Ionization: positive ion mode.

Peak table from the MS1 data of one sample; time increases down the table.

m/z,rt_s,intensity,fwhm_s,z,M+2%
359.240,1012,1.5e1,3,-,-
759.703,1012,1.1e1,5,-,-
507.483,1012,9.3e0,4,-,-
102.133,1012,4.2e1,3,-,-
650.634,1012,3.9e1,5,-,-
591.555,1012,3.6e1,10,-,-
700.670,1012,2.5e1,3,-,-
571.606,1012,1.1e1,5,-,-
130.160,1012,7.1e0,6,-,-
638.666,1013,2.9e1,4,-,-
700.656,1013,2.7e1,13,-,-
577.553,1013,2.6e1,6,-,-
572.507,1013,1.9e1,4,-,-
607.584,1013,3.7e1,9,-,-
538.530,1013,2.9e1,8,-,-
537.512,1013,2.6e1,7,-,-
522.497,1013,2.6e1,9,-,-
752.664,1013,1.1e1,4,-,-
729.656,1013,1.1e1,4,-,-
491.422,1013,7.1e0,6,-,-
646.618,1014,3.9e1,5,-,-
539.530,1014,2.3e1,5,-,-
684.645,1014,1.9e1,6,-,-
124.088,1014,1.1e1,4,-,-
676.667,1014,3.8e1,7,-,-
182.192,1014,3.4e1,8,-,-
273.168,1014,3.3e1,7,-,-
595.583,1014,3.1e1,4,-,-
629.583,1014,2.6e1,4,-,-
643.589,1014,2.5e1,15,-,-
406.320,1014,2.0e1,4,-,-
215.126,1014,1.9e1,5,-,-
583.602,1014,1.8e1,6,-,-
598.621,1014,1.8e1,5,-,-
158.967,1014,1.5e1,10,-,-
102.091,1014,1.3e1,4,-,-
583.493,1014,1.0e1,3,-,-
791.737,1014,7.6e0,4,-,-
774.748,1014,7.2e0,5,-,-
552.540,1015,3.9e1,9,-,-
638.649,1015,3.5e1,5,-,-
674.642,1015,3.2e1,7,-,-
535.496,1015,2.0e1,7,-,-
520.487,1015,1.8e1,4,-,-
136.022,1015,1.5e1,9,-,-
518.461,1015,1.2e1,4,-,-
660.632,1015,3.9e1,8,-,-
602.559,1015,3.8e1,4,-,-
666.675,1015,3.1e1,6,-,-
510.502,1015,2.6e1,4,-,-
546.503,1015,2.2e1,8,-,-
565.540,1016,3.5e1,6,-,-
673.635,1016,2.7e1,4,-,-
587.528,1016,2.5e1,9,-,-
718.728,1016,1.8e1,4,-,-
217.110,1016,1.7e1,3,-,-
573.500,1016,1.6e1,6,-,-
756.705,1016,1.6e1,5,-,-
105.955,1016,8.2e0,3,-,-
354.280,1016,7.8e0,5,-,-
623.615,1016,2.9e1,7,-,-
656.604,1016,2.4e1,4,-,-
662.650,1017,3.9e1,3,-,-
710.668,1017,1.8e1,2,-,-
726.673,1017,1.3e1,6,-,-
568.580,1017,3.9e1,5,-,-
619.590,1017,3.6e1,9,-,-
649.651,1017,3.3e1,4,-,-
581.575,1017,3.2e1,6,-,-
607.596,1017,2.9e1,4,-,-
701.673,1017,1.8e1,6,-,-
605.586,1018,4.1e1,7,-,-
171.155,1018,1.2e1,5,-,-
520.467,1018,2.0e1,4,-,-
678.684,1019,3.7e1,4,-,-
146.983,1019,3.1e1,8,-,-
669.601,1019,1.6e1,3,-,-
414.277,1019,1.3e1,8,-,-
175.149,1019,3.0e1,4,-,-
644.600,1019,2.9e1,5,-,-
105.958,1019,1.6e1,7,-,-
198.190,1019,1.4e1,3,-,-
744.743,1019,8.1e0,3,-,-
175.157,1020,3.3e1,5,-,-
697.645,1020,2.7e1,4,-,-
595.568,1020,2.7e1,5,-,-
641.575,1020,2.2e1,3,-,-
720.735,1020,1.9e1,5,-,-
585.506,1020,1.8e1,4,-,-
569.491,1020,1.2e1,5,-,-
443.345,1020,2.3e1,4,-,-
525.520,1021,2.5e1,6,-,-
716.692,1022,2.9e1,4,-,-
577.556,1022,2.9e1,4,-,-
103.959,1022,2.7e1,21,-,-
687.650,1022,2.7e1,3,-,-
682.627,1022,2.7e1,3,-,-
512.536,1022,2.6e1,3,-,-
704.690,1022,2.5e1,5,-,-
571.477,1022,1.6e1,4,-,-
486.493,1022,7.1e0,5,-,-
565.547,1022,4.1e1,9,-,-
581.581,1022,3.7e1,3,-,-
623.624,1023,3.9e1,4,-,-
638.657,1023,3.8e1,7,-,-
657.609,1023,3.4e1,5,-,-
659.607,1023,2.5e1,3,-,-
524.515,1023,3.5e1,7,-,-
506.464,1023,1.7e1,5,-,-
492.452,1023,1.2e1,5,-,-
124.085,1023,8.7e0,5,-,-
584.611,1024,2.0e1,7,-,-
719.686,1024,1.9e1,4,-,-
699.637,1024,1.9e1,5,-,-
149.024,1024,1.8e1,11,-,-
484.486,1024,1.7e1,3,-,-
528.548,1024,1.7e1,4,-,-
136.026,1024,1.2e1,8,-,-
540.545,1024,3.9e1,4,-,-
669.630,1024,3.5e1,7,-,-
645.610,1024,3.3e1,12,-,-
752.723,1024,1.8e1,6,-,-
780.724,1024,1.0e1,7,-,-
513.511,1024,1.0e1,3,-,-
647.626,1025,3.8e1,7,-,-
553.541,1025,3.3e1,4,-,-
215.137,1025,1.6e1,6,-,-
727.657,1025,1.4e1,8,-,-
649.641,1025,4.2e1,5,-,-
588.548,1025,4.1e1,7,-,-
548.519,1025,3.5e1,6,-,-
672.635,1025,3.4e1,10,-,-
691.672,1025,2.4e1,3,-,-
555.571,1025,2.2e1,6,-,-
575.414,1025,1.7e1,9,-,-
770.738,1025,1.2e1,6,-,-
574.534,1026,4.2e1,5,-,-
677.659,1026,4.1e1,7,-,-
689.658,1026,3.2e1,4,-,-
611.627,1026,3.0e1,10,-,-
730.710,1026,2.9e1,4,-,-
670.625,1026,2.8e1,8,-,-
587.522,1026,2.7e1,4,-,-
532.484,1026,1.9e1,6,-,-
500.526,1026,1.1e1,4,-,-
279.169,1026,6.2e0,5,-,-
536.523,1026,3.9e1,3,-,-
631.591,1026,3.5e1,2,-,-
129.992,1026,2.1e1,11,-,-
768.726,1026,1.4e1,14,-,-
465.425,1026,1.3e1,4,-,-
315.191,1026,1.0e1,3,-,-
630.593,1027,4.0e1,4,-,-
706.698,1027,3.7e1,4,-,-
498.502,1027,2.4e1,5,-,-
495.485,1027,1.2e1,5,-,-
715.203,1027,1.0e1,5,-,-
603.558,1027,3.9e1,9,-,-
549.516,1027,3.7e1,6,-,-
716.681,1027,3.1e1,6,1,-
599.526,1027,2.5e1,4,-,-
217.106,1027,2.2e1,5,-,-
514.535,1027,1.1e1,3,-,-
569.574,1028,2.6e1,4,-,-
748.541,1028,2.1e1,4,-,-
497.496,1028,1.8e1,3,-,-
656.610,1028,3.4e1,5,-,-
659.621,1028,3.3e1,3,-,-
612.600,1028,3.1e1,6,-,-
539.543,1028,3.0e1,7,-,-
537.516,1028,2.7e1,6,-,-
709.678,1028,1.9e1,5,-,-
631.584,1029,3.7e1,4,-,-
520.482,1029,2.4e1,9,-,-
685.643,1029,2.2e1,5,-,-
661.635,1029,4.3e1,8,-,-
146.986,1029,4.2e1,20,-,-
601.538,1029,3.4e1,8,-,-
710.695,1029,2.8e1,4,-,-
521.478,1029,2.3e1,7,-,-
685.195,1029,2.1e1,4,-,-
503.431,1029,1.7e1,5,-,-
478.431,1029,9.0e0,3,-,-
563.522,1030,3.5e1,4,-,-
508.483,1030,3.4e1,8,-,-
600.551,1030,2.7e1,13,-,-
691.704,1030,2.6e1,4,-,-
740.698,1030,2.2e1,5,-,-
571.467,1030,1.9e1,5,-,-
544.489,1030,1.7e1,10,-,-
522.501,1030,4.1e1,9,-,-
637.623,1030,3.7e1,4,-,-
512.524,1030,3.3e1,5,-,-
684.636,1030,3.2e1,4,-,-
559.502,1030,2.2e1,8,-,-
507.470,1030,1.8e1,6,-,-
633.616,1031,4.2e1,4,-,-
675.649,1031,3.8e1,7,-,-
724.694,1031,2.3e1,6,-,-
598.534,1031,2.2e1,8,-,-
